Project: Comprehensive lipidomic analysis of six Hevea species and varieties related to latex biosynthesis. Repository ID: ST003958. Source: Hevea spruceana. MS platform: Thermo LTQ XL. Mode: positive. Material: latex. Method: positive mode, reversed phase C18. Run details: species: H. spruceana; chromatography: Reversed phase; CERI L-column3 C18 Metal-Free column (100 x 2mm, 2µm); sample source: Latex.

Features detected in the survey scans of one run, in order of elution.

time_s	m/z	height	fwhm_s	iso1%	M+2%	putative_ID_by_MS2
1597	814.8	2.0e4	24	-	-
1597	497.2	1.0e4	174	-	-
1601	909.8	7.2e4	12	53	-
1601	954.8	4.2e4	20	69	-
1605	894.8	2.5e4	41	-	-
1605	965.8	2.1e4	28	-	-
1605	1110.9	1.8e4	16	-	-
1605	203.1	1.4e4	20	-	-
1609	1425.4	9.9e4	16	102	-
1609	1424.4	6.2e4	16	-	-
1609	794.7	1.3e4	16	-	-
1613	923.8	7.7e4	16	-	-
1613	922.8	5.4e4	16	-	-
1613	950.8	4.1e4	16	85	-
1613	968.8	2.1e4	16	72	-
1613	1417.4	1.8e4	16	-	-
1613	948.8	1.4e4	20	-	-
1613	820.7	1.0e4	32	-	-
1613	497.2	9.8e3	28	-	-
1618	852.7	2.3e4	16	64	-
1618	846.8	2.3e4	16	-	-
1618	939.8	2.0e4	28	64	-
1618	782.7	1.3e4	28	54	-
1618	371.1	1.2e4	279	-	-
1622	898.8	9.1e5	20	63	-	TG 54:5, C57H100O6 [M+NH4]+
1622	722.6	7.1e5	16	52	-	C48H84NO3+
1622	926.8	4.5e5	20	61	22
1622	873.8	3.6e5	16	31	8
1622	751.7	2.7e5	16	25	-
1622	705.6	2.1e5	16	54	12
1622	445.4	1.1e5	20	-	-
1622	599.5	9.9e4	16	43	-
1622	601.5	9.1e4	20	47	-
1622	903.7	8.3e4	28	65	14
1622	575.5	7.3e4	16	34	-
1622	877.7	6.6e4	16	53	-
1622	919.7	6.5e4	16	53	-
1622	485.4	6.5e4	20	41	-
1622	499.4	5.0e4	20	30	-
1622	513.4	5.0e4	16	32	-
1622	893.7	4.9e4	16	-	-
1622	727.6	4.8e4	12	-	-
1622	743.6	4.3e4	12	-	-
1622	912.8	3.4e4	32	53	-
1622	293.3	3.1e4	16	-	-
1622	205.2	2.3e4	20	-	-
1622	882.8	2.1e4	20	-	-
1622	1004.3	2.1e4	141	-	-
1622	725.7	1.9e4	12	-	-
1622	778.7	1.8e4	16	-	-
1622	623.5	1.7e4	16	-	-
1622	649.6	1.7e4	12	-	-
1622	984.8	1.5e4	16	79	-
1622	581.5	1.4e4	16	-	-
1622	954.8	1.4e4	20	-	-
1622	219.1	1.0e4	20	-	-
1626	881.8	2.3e4	24	-	-
1626	849.7	1.4e4	20	78	-
1626	808.7	1.2e4	28	-	-
1630	1502.4	6.1e4	16	61	-
1630	1498.4	5.9e4	12	138	-
1630	1488.5	2.0e4	16	125	-
1634	866.7	1.6e5	16	73	24
1634	894.8	9.6e4	16	55	-
1634	728.7	7.4e4	77	-	-
1634	911.8	3.4e4	16	-	-
1634	956.8	2.5e4	20	69	-
1634	968.8	1.6e4	16	-	-
1634	1365.4	1.6e4	16	-	-
1634	1337.0	1.2e4	16	-	-
1634	834.8	1.1e4	16	-	-
1638	764.7	5.2e4	16	-	-
1638	459.4	3.4e4	16	30	-
1638	796.7	3.2e4	24	42	-
1638	886.8	3.2e4	20	-	-
1638	719.6	2.3e4	12	62	-
1638	967.8	1.6e4	16	-	-
1638	1050.9	1.1e4	24	-	-
1642	950.8	1.3e5	16	75	25
1642	978.9	9.6e4	12	67	27
1642	925.8	5.6e4	16	65	-
1642	1091.0	3.4e4	16	-	-
1642	822.8	2.3e4	24	52	-
1642	523.5	1.1e4	52	-	-
1642	970.8	9.9e3	24	-	-
1642	497.2	9.7e3	20	-	-
1646	900.8	4.1e5	12	-	-
1646	874.8	2.8e5	20	61	20	TG 52:3, C55H100O6 [M+NH4]+
1646	1573.4	6.7e4	24	123	-
1646	848.8	3.7e4	20	50	-
1646	879.7	2.4e4	12	-	-
1646	577.5	2.2e4	16	46	-
1646	685.6	2.0e4	36	-	-
1646	1439.4	2.0e4	16	71	-
1646	1562.5	1.8e4	12	121	-
1646	1487.1	1.7e4	24	103	-
1650	929.8	3.2e5	16	33	-
1650	902.8	2.4e5	16	36	-	TG 54:3, C57H104O6 [M+NH4]+
1650	603.5	8.8e4	20	37	-
1650	905.8	6.5e4	20	69	13
